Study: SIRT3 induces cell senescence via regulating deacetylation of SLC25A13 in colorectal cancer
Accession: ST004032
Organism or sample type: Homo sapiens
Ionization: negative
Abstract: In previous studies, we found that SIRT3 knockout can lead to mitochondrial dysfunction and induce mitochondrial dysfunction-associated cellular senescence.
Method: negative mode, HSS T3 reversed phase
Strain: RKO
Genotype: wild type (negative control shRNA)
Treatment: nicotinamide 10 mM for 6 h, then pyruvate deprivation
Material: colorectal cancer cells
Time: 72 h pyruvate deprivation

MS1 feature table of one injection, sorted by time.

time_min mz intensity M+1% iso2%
9.23 169.0602 1.9e5 - -
9.23 165.0288 1.9e5 - -
9.23 137.0450 1.8e5 - -
9.23 112.0134 1.7e5 - -
9.23 195.0502 1.7e5 - -
9.23 154.0240 1.7e5 - -
9.23 192.0399 1.7e5 - -
9.23 217.0714 1.6e5 - -
9.23 167.0556 1.6e5 - -
9.23 251.0772 1.6e5 - -
9.23 188.0558 1.6e5 - -
9.23 232.0826 1.5e5 - -
9.23 197.0656 1.5e5 - -
9.23 186.0504 1.5e5 - -
9.23 223.0822 1.4e5 - -
9.23 218.0667 1.4e5 - -
9.23 163.0496 1.3e5 - -
9.23 208.0713 1.3e5 - -
9.23 181.0603 1.3e5 - -
9.23 190.0606 1.3e5 - -
9.23 235.0451 1.2e5 - -
9.24 150.0655 4.6e5 - -
9.24 90.0079 2.1e5 - -
9.24 175.0959 1.3e5 - -
9.26 245.1382 3.3e5 - -
9.26 263.1489 3.2e5 - -
9.26 105.0440 2.3e5 - -
9.26 105.9340 1.4e5 - -
9.26 121.0025 1.3e5 - -
9.26 229.1069 1.2e5 - -
9.27 408.1219 1.2e6 20 -
9.27 82.0280 8.1e5 - -
9.27 212.0914 2.7e5 - -
9.27 133.0389 2.4e5 - -
9.27 131.0347 2.2e5 - -
9.27 177.0765 2.1e5 - -
9.27 245.0919 1.7e5 - -
9.27 135.0545 1.5e5 - -
9.27 89.0127 1.5e5 - -
9.29 297.1331 4.1e5 - -
